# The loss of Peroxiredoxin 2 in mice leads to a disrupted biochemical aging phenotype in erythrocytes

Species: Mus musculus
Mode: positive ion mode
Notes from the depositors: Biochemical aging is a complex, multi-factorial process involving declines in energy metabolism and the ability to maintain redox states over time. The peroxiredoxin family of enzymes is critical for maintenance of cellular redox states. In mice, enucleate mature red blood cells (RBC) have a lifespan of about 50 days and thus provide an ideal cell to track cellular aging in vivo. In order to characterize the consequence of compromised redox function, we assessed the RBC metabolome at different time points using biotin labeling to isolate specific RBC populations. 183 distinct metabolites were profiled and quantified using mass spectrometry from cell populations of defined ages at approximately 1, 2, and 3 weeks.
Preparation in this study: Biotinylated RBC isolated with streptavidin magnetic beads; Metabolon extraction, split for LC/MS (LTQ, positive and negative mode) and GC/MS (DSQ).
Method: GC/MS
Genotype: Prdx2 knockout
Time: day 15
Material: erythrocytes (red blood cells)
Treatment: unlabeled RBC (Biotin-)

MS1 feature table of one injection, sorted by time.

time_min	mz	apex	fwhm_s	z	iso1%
7.76	282.1	1.4e5	2	1	20
7.76	327.0	1.2e5	1	1	26
7.76	221.2	7.8e4	2	1	25
7.76	209.1	7.7e4	2	-	-
7.76	131.3	7.6e4	2	-	-
7.76	249.0	6.6e4	1	-	-
7.77	140.1	6.6e4	2	-	-
7.78	96.1	7.2e4	1	-	-
7.79	206.7	2.1e5	4	-	-
7.81	72.2	1.6e5	2	-	-
7.81	150.1	1.2e5	1	-	-
7.81	251.2	9.4e4	1	-	-
7.81	131.2	9.3e4	1	-	-
7.81	152.0	8.7e4	1	-	-
7.81	59.1	7.9e4	3	-	-
7.81	192.9	6.6e4	2	-	-
7.82	265.1	2.1e5	2	-	-
7.82	145.9	1.3e5	2	-	-
7.82	66.1	7.5e4	2	-	-
7.82	86.2	6.9e4	3	-	-
7.83	69.1	1.1e5	2	-	-
7.83	104.0	1.5e5	1	-	-
7.83	134.1	8.6e4	1	-	-
7.83	209.5	7.3e4	2	-	-
7.83	87.9	6.7e4	2	-	-
7.84	90.0	3.1e5	2	-	-
7.84	77.1	3.1e5	2	-	-
7.84	65.1	2.8e5	2	-	-
7.84	78.0	2.1e5	2	-	-
7.84	55.1	1.7e5	2	-	-
7.84	191.1	1.6e5	1	-	-
7.84	267.2	1.4e5	1	1	27
7.84	79.1	1.3e5	1	-	-
7.84	88.9	1.3e5	1	-	-
7.84	117.1	1.2e5	1	-	-
7.84	103.1	1.2e5	1	-	-
7.84	56.1	9.3e4	2	-	-
7.84	308.3	8.8e4	1	-	-
7.84	63.1	8.0e4	1	-	-
7.84	51.1	8.0e4	2	-	-
7.84	206.0	7.8e4	4	-	-
7.84	211.1	7.5e4	2	-	-
7.84	115.0	7.4e4	1	-	-
7.84	52.1	7.2e4	2	-	-
7.84	84.0	7.1e4	2	-	-
7.84	120.0	6.8e4	2	-	-
7.84	90.3	2.8e5	2	-	-
7.84	285.1	2.8e5	2	1	24
7.84	168.1	2.4e5	1	-	-
7.84	369.2	1.3e5	1	-	-
7.84	221.2	1.3e5	1	-	-
7.84	68.9	1.3e5	3	-	-
7.84	189.2	1.2e5	1	-	-
7.84	119.0	1.0e5	1	-	-
7.84	307.8	9.8e4	1	-	-
7.84	89.5	9.7e4	2	-	-
7.84	76.1	9.3e4	2	-	-
7.84	279.4	9.3e4	2	-	-
7.84	370.2	8.8e4	1	-	-
7.84	71.3	6.5e4	1	-	-
7.84	209.2	1.2e5	2	1	15
7.84	249.1	7.6e4	1	-	-
7.85	193.2	8.6e4	3	-	-
7.87	170.3	1.3e5	2	-	-
7.89	146.2	1.9e5	1	-	-
7.89	233.2	1.9e5	1	-	-
7.89	133.1	1.6e5	1	1	17
7.89	189.2	1.3e5	1	-	-
7.89	245.3	1.2e5	1	1	19
7.89	234.3	7.4e4	1	-	-
7.89	58.2	7.3e4	2	-	-
7.89	179.3	6.4e4	2	1	22
7.89	148.2	2.1e5	1	-	-
7.89	149.1	1.5e5	1	-	-
7.89	190.2	9.4e4	2	-	-
7.89	55.1	9.2e4	1	-	-
7.89	265.2	8.4e4	1	1	25
7.89	175.2	7.7e4	1	-	-
7.89	217.1	7.4e4	1	-	-
7.89	72.1	2.2e5	1	-	-
7.91	86.2	6.8e4	1	-	-
7.94	76.1	6.9e4	3	-	-
7.94	206.3	1.2e5	3	-	-
7.94	133.2	6.8e4	2	-	-
7.97	69.1	1.0e5	2	-	-
8.01	280.9	6.7e4	1	-	-
8.05	68.7	7.6e4	1	-	-
8.06	206.6	1.6e5	2	-	-
8.07	120.0	7.2e4	1	-	-
8.08	194.2	2.3e5	1	-	-
8.08	149.1	8.2e4	1	-	-
8.08	179.1	7.2e4	1	-	-
8.08	299.2	6.4e4	3	-	-
8.08	194.0	2.9e5	2	-	-
8.08	193.1	1.5e5	1	-	-
8.08	271.2	1.5e5	1	-	-
8.08	208.1	1.3e5	6	-	-
8.08	146.2	1.3e5	1	-	-
8.08	298.2	1.1e5	1	-	-
8.08	78.1	1.0e5	1	-	-
8.08	192.3	9.0e4	2	-	-
8.08	71.2	8.3e4	3	-	-
8.08	68.7	7.4e4	2	-	-
8.08	104.2	7.3e4	1	-	-
8.08	103.2	6.8e4	2	-	-
8.08	119.2	6.6e4	1	-	-
8.09	180.1	1.6e5	1	-	-
8.09	131.0	8.4e4	2	-	-
8.09	145.6	6.8e4	1	-	-
8.09	239.3	9.9e4	1	-	-
8.09	66.1	7.7e4	2	-	-
8.11	281.2	9.9e4	2	-	-
8.11	83.2	6.7e4	2	-	-
8.12	116.5	1.7e5	2	-	-
8.12	191.2	1.2e5	2	-	-
8.12	142.1	1.2e5	2	-	-
8.12	187.2	8.6e4	1	-	-
8.13	59.2	2.8e5	1	-	-
8.13	146.2	2.5e5	2	-	-
8.13	216.3	2.3e5	2	-	-
8.13	130.1	2.3e5	2	-	-
8.13	203.1	2.2e5	1	-	-
8.13	217.2	2.1e5	1	-	-
8.13	131.1	2.1e5	1	-	-
8.13	189.1	2.0e5	1	-	-
8.13	204.1	1.8e5	1	-	-
8.13	71.2	1.5e5	1	-	-
8.13	229.8	1.4e5	2	-	-
8.13	115.1	1.3e5	1	-	-
8.13	221.0	1.1e5	2	-	-
8.13	172.2	1.0e5	1	-	-
8.13	163.3	9.3e4	2	-	-
8.13	205.1	9.0e4	1	-	-
8.13	245.2	8.9e4	1	-	-
8.13	119.0	8.8e4	2	-	-
8.13	116.0	8.6e4	2	-	-
8.13	99.1	8.4e4	2	-	-
8.13	201.1	8.0e4	2	-	-
8.13	142.4	7.8e4	2	-	-
8.13	144.2	7.3e4	2	-	-
8.13	129.2	7.1e4	2	-	-
8.13	174.3	6.9e4	2	-	-
8.13	145.1	6.5e4	3	-	-
8.13	292.5	6.4e4	2	-	-
8.13	133.1	3.0e5	1	-	-
8.13	149.1	2.7e5	2	-	-
8.13	292.0	1.7e5	2	-	-
8.13	132.1	1.6e5	1	-	-
8.13	70.1	1.5e5	2	-	-
8.13	209.1	1.3e5	1	-	-
8.13	206.2	1.1e5	2	-	-
8.13	69.1	9.9e4	2	-	-
8.13	193.2	8.5e4	1	-	-
8.13	186.2	7.2e4	2	-	-
8.13	134.1	7.1e4	1	-	-
8.13	173.7	6.3e4	1	-	-
8.14	176.4	1.2e5	1	-	-
8.14	128.1	1.1e5	2	-	-
8.14	176.0	7.1e4	1	-	-
8.15	121.2	1.2e5	1	-	-
8.15	112.1	8.8e4	2	-	-
8.15	116.8	7.5e4	2	-	-
8.16	59.1	1.8e5	1	-	-
8.16	133.1	1.6e5	1	-	-
8.16	55.1	1.2e5	2	-	-
8.16	145.4	1.1e5	2	-	-
8.16	229.1	1.1e5	3	-	-
8.16	140.0	1.0e5	2	-	-
8.16	228.2	9.8e4	1	-	-
8.16	70.2	9.5e4	1	-	-
8.16	66.1	8.7e4	4	-	-
8.16	158.9	8.0e4	1	-	-
8.16	86.0	7.8e4	1	-	-
8.16	93.4	7.1e4	1	-	-
8.16	140.4	6.7e4	3	-	-
8.16	154.2	2.6e5	1	-	-
8.16	58.1	1.6e5	2	-	-
8.16	84.1	1.0e5	1	-	-
8.16	214.1	9.2e4	1	-	-
8.16	153.1	8.7e4	2	-	-
8.16	56.1	7.7e4	2	-	-
8.16	99.2	7.0e4	1	-	-
8.16	89.0	6.7e4	2	-	-
8.16	130.8	1.0e5	2	-	-
8.17	206.3	8.7e4	3	-	-
8.17	68.7	8.0e4	2	-	-
8.18	231.6	6.6e4	2	-	-
8.20	191.0	6.4e4	5	-	-
8.21	206.0	6.8e4	3	-	-
8.22	171.0	6.8e4	1	-	-
8.23	314.2	2.2e5	1	1	33
8.23	171.2	6.8e4	2	-	-
8.24	447.4	9.8e4	1	-	-
8.25	149.2	7.2e4	1	-	-
8.27	146.2	7.3e4	2	-	-
8.28	148.2	1.2e5	3	-	-
8.28	72.1	7.9e4	4	-	-
8.28	267.3	6.3e4	2	-	-
8.29	221.3	1.4e5	2	-	-
8.30	149.2	7.5e4	3	-	-
